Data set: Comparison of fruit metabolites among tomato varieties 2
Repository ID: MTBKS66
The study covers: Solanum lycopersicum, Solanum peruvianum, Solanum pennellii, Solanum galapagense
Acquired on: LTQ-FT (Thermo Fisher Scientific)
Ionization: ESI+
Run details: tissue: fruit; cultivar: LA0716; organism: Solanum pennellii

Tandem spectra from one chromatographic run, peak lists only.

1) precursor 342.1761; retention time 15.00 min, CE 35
mz,intensity
117.0575,27
127.1561,6
162.9561,100
180.1494,47
274.0838,5
324.1299,7
324.8657,8

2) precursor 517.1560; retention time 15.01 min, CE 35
mz,intensity
163.1713,100
307.1224,7
325.0919,43

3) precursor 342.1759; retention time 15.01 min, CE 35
mz,intensity
127.1717,6
163.0177,100
180.0565,51
274.0573,5
324.7730,11

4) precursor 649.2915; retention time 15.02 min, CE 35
mz,intensity
264.1226,10
358.0672,5
365.1013,9
369.1285,6
394.0801,10
482.8662,12
486.2693,15
487.1981,6
488.6775,7
497.0974,6
501.1168,6
502.2540,16
528.9462,7
536.2532,8
568.3483,5
577.0871,9
595.2905,7
600.4124,6
612.8978,43
618.3549,5
631.1088,100
631.9153,8

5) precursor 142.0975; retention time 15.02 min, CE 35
mz,intensity
79.0582,7
96.0343,7
97.9744,91
113.1329,4
114.0977,29
118.1054,3
124.0913,100
125.1485,22
128.0705,13
133.0332,6

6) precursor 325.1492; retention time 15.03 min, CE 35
mz,intensity
163.1519,4
213.2345,5
268.1757,31
269.1914,100
282.1890,3
307.1429,4
316.2560,44

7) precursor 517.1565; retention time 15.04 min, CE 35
mz,intensity
163.0753,100
307.1406,7
324.1964,6
324.9287,44

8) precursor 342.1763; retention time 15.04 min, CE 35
mz,intensity
127.0403,8
162.9303,100
180.0931,50
274.1282,4

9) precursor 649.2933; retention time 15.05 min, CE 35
mz,intensity
323.2715,8
374.3609,6
392.8799,7
440.4147,10
448.1895,5
483.1815,9
484.1544,32
487.1116,11
488.2789,12
501.1616,16
502.4119,21
517.3165,7
520.0126,19
543.2581,4
567.6641,21
572.2925,14
576.9960,14
588.1271,6
595.1086,9
613.0622,85
618.1609,15
631.2156,100

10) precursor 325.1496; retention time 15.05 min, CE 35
mz,intensity
163.0215,5
268.2581,38
269.2081,100
282.1532,3
316.1021,18

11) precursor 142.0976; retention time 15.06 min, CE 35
mz,intensity
96.0104,13
98.0446,100
124.1424,32
139.0212,4

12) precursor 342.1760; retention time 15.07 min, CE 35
mz,intensity
127.1667,6
162.9920,100
180.1452,50
273.9728,5
324.7632,12

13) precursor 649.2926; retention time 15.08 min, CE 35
mz,intensity
466.2346,8
468.8008,6
483.3321,12
484.2318,12
487.1833,17
488.3594,15
502.9427,8
526.9048,5
528.0081,10
529.0689,8
551.0909,7
551.9738,5
568.1746,8
583.1135,7
594.7328,6
595.3735,7
600.8123,11
612.2728,7
613.2012,45
614.2242,6
631.1370,100
640.4852,6

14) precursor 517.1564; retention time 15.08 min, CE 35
mz,intensity
163.0329,100
307.1364,6
324.3494,11
325.0250,40
499.1110,4
507.4966,6

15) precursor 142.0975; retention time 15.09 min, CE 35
mz,intensity
96.0579,7
97.0141,3
98.1213,100
106.8854,4
114.1461,21

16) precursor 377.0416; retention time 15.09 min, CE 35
mz,intensity
308.0122,30
308.9992,100

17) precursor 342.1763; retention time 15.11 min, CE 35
mz,intensity
117.1401,31
162.9803,100
180.0408,54
274.0500,17
323.7567,3
333.1952,4

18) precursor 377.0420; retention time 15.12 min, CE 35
mz,intensity
307.9266,32
309.0048,100

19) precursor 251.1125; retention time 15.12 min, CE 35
mz,intensity
84.1090,4
117.0584,15
130.1700,11
136.0569,5
155.1189,3
162.9062,8
175.1876,12
182.2280,6
190.8147,8
193.0511,4
195.1718,5
205.1985,5
209.0971,7
213.1005,15
216.1919,4
222.8947,16
227.1368,6
233.1064,27
234.1671,100
240.2083,4
241.9952,23
243.0106,24

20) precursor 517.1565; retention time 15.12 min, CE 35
mz,intensity
163.0528,100
307.2211,8
324.2471,6
324.9629,49
337.1251,3
349.0969,4
385.3323,3
481.1988,6
498.5312,3
499.3366,8
507.9091,7

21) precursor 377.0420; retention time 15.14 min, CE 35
mz,intensity
308.0042,29
308.9764,100

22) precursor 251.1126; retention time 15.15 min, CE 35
mz,intensity
101.0034,5
114.1384,6
115.1068,8
117.1131,26
130.1451,14
132.0066,13
163.1516,9
165.1258,6
174.9096,25
184.9595,9
191.2047,10
192.1620,23
195.1765,14
204.9450,10
206.1515,6
213.1447,31
215.2661,11
223.1522,12
229.0616,7
233.0854,65
234.2338,100
241.9830,58

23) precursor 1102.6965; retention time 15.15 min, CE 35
mz,intensity
339.1346,6
485.2732,21
486.3900,21
487.3247,5
504.2695,6
505.2681,4
607.4369,4
608.3740,13
632.3868,8
647.2850,17
648.3608,23
665.1799,68
666.2531,100
745.1581,4
835.1473,4
860.1678,5
892.3076,11
893.3145,14
971.4546,4
1044.4353,36
1074.5781,5
1084.5759,48

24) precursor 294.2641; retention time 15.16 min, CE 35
mz,intensity
249.0665,100
277.3247,5
285.7633,7

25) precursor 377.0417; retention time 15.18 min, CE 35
mz,intensity
308.0049,31
309.0728,100

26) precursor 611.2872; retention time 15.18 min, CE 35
mz,intensity
195.1195,15
196.0876,11
236.1424,5
237.2236,10
365.3541,7
366.2830,9
367.2968,9
368.3282,5
369.2932,9
370.2239,8
397.2245,35
398.2603,63
399.2277,91
436.1346,6
437.1588,10
438.2050,12
448.2486,17
449.2216,58
450.2433,100
579.3580,53
593.2982,7
594.3483,4

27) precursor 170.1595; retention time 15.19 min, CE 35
mz,intensity
137.1195,9
161.8000,100

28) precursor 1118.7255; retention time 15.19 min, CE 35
mz,intensity
631.2239,55
647.4280,100
836.5321,33

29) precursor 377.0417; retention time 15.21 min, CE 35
mz,intensity
308.0079,31
308.9988,100

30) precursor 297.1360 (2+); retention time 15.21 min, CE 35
mz,intensity
165.1761,4
181.6813,11
195.0452,7
252.6640,100
265.6677,45
270.7244,27
279.5612,69
280.2042,7
288.6204,32
310.3063,10
340.2272,4

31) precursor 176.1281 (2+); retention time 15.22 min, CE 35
mz,intensity
87.0565,3
130.1705,25
135.0673,5
149.1348,3
158.0768,43
159.1068,100
167.7449,32
203.2695,7

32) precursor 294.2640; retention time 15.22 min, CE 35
mz,intensity
249.0494,100
258.1906,3
276.2343,14
277.1612,5
285.0271,4
285.7504,9

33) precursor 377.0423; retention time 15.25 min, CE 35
mz,intensity
308.0031,31
308.9948,100

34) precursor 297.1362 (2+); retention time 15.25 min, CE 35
mz,intensity
181.7117,7
195.1427,6
252.6893,100
265.6615,38
270.6387,30
279.6477,64
288.5785,30
310.2353,9

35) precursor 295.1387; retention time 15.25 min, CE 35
mz,intensity
129.0231,10
159.1102,4
214.1967,5
231.2237,9
232.2167,4
234.8242,4
246.8860,3
249.0802,100
250.1664,21
251.2571,4
259.1678,5
260.2404,4
266.9137,7
268.0439,3
271.7883,4
274.2784,8
277.2245,60
279.7682,7
282.9236,6
286.1530,9
286.7646,5
288.7248,8

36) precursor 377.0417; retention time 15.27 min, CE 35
mz,intensity
308.0589,40
309.0406,100

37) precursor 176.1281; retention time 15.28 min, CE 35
mz,intensity
130.1019,54
135.0909,8
149.1361,9
158.0137,100
159.0501,71

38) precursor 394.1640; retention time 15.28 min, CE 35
mz,intensity
162.0530,11
248.0024,48
265.0939,100
319.1301,12
376.1252,3

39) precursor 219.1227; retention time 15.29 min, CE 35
mz,intensity
173.0734,100
177.1582,4
183.0919,7
189.0583,4
190.9594,9
201.0771,39
202.1490,6
209.1490,3

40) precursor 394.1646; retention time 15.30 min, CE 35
mz,intensity
162.1055,10
248.0205,49
265.0642,100
319.2001,12

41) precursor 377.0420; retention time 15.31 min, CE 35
mz,intensity
308.1473,40
309.0040,100

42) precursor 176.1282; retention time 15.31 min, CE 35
mz,intensity
130.0976,59
135.0630,10
149.1025,3
158.0213,100
159.0644,30

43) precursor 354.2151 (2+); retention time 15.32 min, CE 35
mz,intensity
163.0894,11
336.3349,13
345.6565,100
346.3537,21
391.2829,21
392.3015,3
533.2739,5

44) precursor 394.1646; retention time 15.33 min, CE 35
mz,intensity
162.0471,11
248.0346,48
265.0941,100
319.1517,11

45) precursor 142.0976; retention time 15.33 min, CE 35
mz,intensity
93.8583,5
96.1193,5
98.0188,100
114.0579,4
124.1343,65
125.1485,19

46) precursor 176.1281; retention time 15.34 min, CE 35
mz,intensity
130.1378,54
135.0642,9
149.1658,5
158.0004,100
159.1078,20

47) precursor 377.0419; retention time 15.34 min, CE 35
mz,intensity
307.9928,30
308.9864,100

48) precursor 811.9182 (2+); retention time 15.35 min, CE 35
mz,intensity
666.7253,15
667.4501,3
680.1553,20
680.9691,43
722.8712,6
723.5561,10
728.1204,4
736.6527,26
737.4651,100
788.9504,23
794.0729,8
802.6827,5
1066.4819,4
1067.4541,5
1164.4657,6
1165.4604,11
1166.4818,15
1222.4647,5
1223.5530,7

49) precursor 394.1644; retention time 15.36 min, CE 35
mz,intensity
162.0820,8
230.0000,5
248.0170,42
265.0960,100
319.2239,12

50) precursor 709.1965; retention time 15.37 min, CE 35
mz,intensity
297.1537,7
307.0280,5
319.1718,7
337.2031,24
342.3368,4
354.8391,58
413.1534,7
499.0378,51
516.9399,35
524.1406,24
535.1713,8
547.6481,17
565.8936,6
592.7233,10
618.1219,4
634.4456,18
635.4782,22
662.4215,14
673.0124,7
690.6466,100
691.5150,37
692.3051,8

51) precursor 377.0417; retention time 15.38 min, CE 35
mz,intensity
308.0108,32
308.9884,100

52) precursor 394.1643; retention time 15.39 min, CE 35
mz,intensity
162.0857,6
230.0727,5
248.1953,33
265.0688,100
319.2672,9

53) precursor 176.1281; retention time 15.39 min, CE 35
mz,intensity
121.1571,6
130.1227,63
135.1095,11
146.0782,4
148.1045,4
149.1791,12
157.9878,100
159.1788,20

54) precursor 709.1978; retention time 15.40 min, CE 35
mz,intensity
279.3438,8
280.7071,14
297.2314,8
337.1709,35
346.3541,16
354.8001,66
499.0853,100
517.2624,50
534.9167,7
547.2012,16
562.2813,14
580.0864,7
580.8594,14
615.5438,6
634.1529,47
635.5810,8
638.5127,7
656.6337,6
676.1959,10
689.4745,7
690.3207,52
691.3171,91

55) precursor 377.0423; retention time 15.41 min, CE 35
mz,intensity
308.0487,34
308.9675,100

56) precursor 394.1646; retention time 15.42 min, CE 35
mz,intensity
162.1425,5
230.1079,6
247.1678,3
248.1711,35
265.0526,100
319.2428,11

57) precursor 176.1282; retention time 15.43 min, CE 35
mz,intensity
120.9258,10
135.0913,8
149.0300,18
158.0417,100
159.1154,13
167.0803,6

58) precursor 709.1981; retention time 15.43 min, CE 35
mz,intensity
297.1663,9
337.1403,33
343.0549,10
346.9627,9
354.2705,48
355.1066,39
499.1147,100
516.9962,80
534.4184,13
545.3929,12
547.4405,10
580.0351,8
615.5497,10
627.6699,8
633.0834,19
634.3879,50
635.4986,14
659.1899,8
673.3432,8
689.6025,12
690.6683,95
691.6354,17

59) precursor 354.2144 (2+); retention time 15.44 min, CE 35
mz,intensity
163.0958,10
336.3688,10
345.8182,100
391.2894,13

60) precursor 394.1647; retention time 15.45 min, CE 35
mz,intensity
162.1243,7
230.1193,7
248.0116,38
265.1819,100
319.2351,10

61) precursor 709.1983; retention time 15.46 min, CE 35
mz,intensity
297.2807,20
337.1819,34
354.4150,31
355.0555,68
414.4713,12
473.1659,15
489.2365,7
499.2385,100
517.0278,86
547.5198,7
566.9998,7
580.1801,12
619.2198,7
633.4003,28
634.3714,66
635.4899,8
643.4481,7
662.5733,16
673.3898,11
690.5199,77
691.2240,52
700.8304,6

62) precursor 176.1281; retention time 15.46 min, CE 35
mz,intensity
79.0433,4
107.1413,9
121.1581,14
131.1642,4
135.1116,10
148.0681,3
158.0088,100

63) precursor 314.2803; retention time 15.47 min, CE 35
mz,intensity
222.1964,6
226.2104,7
240.2242,16
257.2485,10
296.3384,21
297.2813,100
